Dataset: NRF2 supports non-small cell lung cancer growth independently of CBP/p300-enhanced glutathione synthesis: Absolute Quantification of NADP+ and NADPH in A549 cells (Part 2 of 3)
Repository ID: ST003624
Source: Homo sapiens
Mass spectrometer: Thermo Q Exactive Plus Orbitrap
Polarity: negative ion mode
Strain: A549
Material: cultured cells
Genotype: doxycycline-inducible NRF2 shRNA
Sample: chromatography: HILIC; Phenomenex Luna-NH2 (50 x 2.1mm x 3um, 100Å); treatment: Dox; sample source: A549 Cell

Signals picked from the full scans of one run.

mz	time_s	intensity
94.981	582	1.0e6
99.007	582	2.1e5
60.017	583	1.9e6
127.002	583	1.7e6
175.043	584	1.2e6
94.981	584	1.1e6
142.021	585	1.5e6
99.007	585	2.2e5
60.017	585	1.7e6
61.989	586	9.3e5
82.954	586	1.5e5
621.003	586	8.9e4
94.981	587	1.0e6
132.982	587	4.4e5
175.043	588	1.3e6
132.982	588	4.3e5
73.030	588	4.0e5
60.017	589	1.9e6
94.981	589	1.0e6
83.025	590	2.0e5
60.017	590	1.9e6
142.020	590	1.6e6
73.030	590	4.0e5
76.970	590	2.9e5
68.996	590	1.2e5
127.002	591	1.6e6
60.017	591	1.8e6
60.017	592	1.8e6
155.947	593	1.7e6
76.970	593	2.8e5
538.999	593	1.5e5
60.017	593	1.8e6
141.012	593	2.7e5
127.002	593	1.7e6
142.021	593	1.4e6
154.942	593	1.2e5
132.982	594	4.2e5
99.007	594	1.9e5
142.021	594	1.5e6
94.981	594	1.0e6
76.970	594	2.9e5
175.043	595	1.1e6
61.989	595	9.9e5
83.025	595	2.0e5
60.017	596	1.8e6
73.030	596	3.9e5
172.952	598	6.7e4
127.002	598	1.7e6
132.982	598	4.3e5
141.012	598	2.6e5
61.021	599	6.5e4
94.981	599	1.0e6
155.947	600	1.6e6
175.043	600	1.2e6
82.954	600	1.6e5
132.982	601	3.8e5
155.947	603	1.5e6
94.981	603	1.0e6
76.970	603	2.7e5
175.043	603	1.2e6
156.944	603	1.0e6
83.025	603	2.1e5
132.982	604	3.9e5
61.018	604	1.9e6
132.982	605	4.0e5
94.981	606	1.1e6
73.030	606	4.0e5
83.025	606	1.9e5
175.043	607	1.2e6
173.958	607	1.1e6
76.970	607	3.0e5
99.007	607	2.2e5
172.950	607	8.8e4
172.952	607	8.5e4
94.981	608	1.0e6
132.982	608	4.2e5
60.017	608	1.8e6
60.017	609	1.8e6
73.030	609	4.2e5
127.002	609	1.7e6
94.981	609	1.1e6
156.944	609	9.9e5
61.989	609	9.6e5
76.970	609	2.8e5
99.007	610	1.9e5
172.952	610	7.7e4
61.021	610	6.3e4
175.043	611	1.2e6
127.002	612	1.6e6
142.021	612	1.4e6
61.989	613	9.6e5
68.996	613	1.1e5
94.981	614	1.1e6
76.970	614	2.9e5
132.982	614	4.4e5
83.025	615	1.9e5
175.043	616	1.2e6
127.002	616	1.6e6
172.951	616	8.9e4
94.981	617	1.0e6
61.018	617	1.9e6
172.952	617	8.2e4
155.947	618	1.6e6
142.021	618	1.5e6
156.944	618	1.1e6
132.982	618	4.3e5
83.025	618	2.0e5
156.991	618	2.3e5
141.012	619	2.9e5
76.970	619	2.9e5
116.929	619	1.9e5
60.017	619	1.7e6
94.981	619	1.1e6
61.021	620	6.9e4
127.002	621	1.6e6
94.981	621	1.0e6
175.043	621	1.1e6
73.030	621	4.3e5
76.970	621	2.9e5
121.030	621	1.6e5
155.002	622	3.8e5
60.017	623	1.7e6
68.996	623	1.2e5
127.002	623	1.7e6
175.043	624	1.2e6
142.021	625	1.5e6
73.030	625	4.1e5
61.989	625	9.3e5
141.012	626	2.7e5
142.021	627	1.5e6
76.970	627	2.9e5
142.021	628	1.5e6
132.982	628	4.3e5
60.017	628	1.9e6
155.947	628	1.6e6
127.002	628	1.6e6
175.043	628	1.2e6
61.989	630	1.0e6
60.017	630	1.8e6
94.981	630	1.1e6
73.030	630	3.9e5
76.970	630	3.1e5
132.982	630	4.1e5
172.951	630	7.7e4
117.020	630	6.7e4
175.043	631	1.2e6
99.007	631	2.0e5
82.954	632	1.5e5
60.017	633	1.9e6
127.002	633	1.7e6
76.970	633	2.9e5
172.952	633	7.7e4
60.017	634	1.8e6
94.981	634	1.0e6
155.947	634	1.5e6
132.982	634	4.0e5
127.002	635	1.6e6
60.017	635	1.8e6
99.007	636	2.0e5
172.952	637	6.8e4
142.020	637	1.5e6
172.951	637	8.3e4
155.947	638	1.5e6
99.007	638	2.1e5
154.953	638	8.4e4
156.944	638	9.8e5
132.982	638	4.3e5
60.017	638	1.7e6
154.941	638	1.2e5
61.021	638	6.3e4
127.002	639	1.6e6
94.981	639	1.0e6
61.989	639	9.9e5
76.970	639	3.3e5
132.982	641	4.4e5
76.970	641	2.8e5
99.007	641	2.3e5
155.947	643	1.5e6
175.043	643	1.1e6
60.017	644	1.8e6
99.007	644	2.1e5
127.002	644	1.6e6
175.043	644	1.2e6
73.030	644	4.1e5
172.951	644	7.4e4
132.982	645	4.2e5
76.970	645	3.0e5
83.025	645	2.0e5
154.942	645	1.0e5
60.017	645	1.7e6
142.021	645	1.5e6
94.981	645	1.1e6
61.989	645	1.0e6
68.996	645	1.1e5
175.043	645	1.1e6
60.017	646	1.9e6
89.025	646	1.6e5
94.981	646	1.1e6
60.017	647	1.9e6
155.947	647	1.6e6
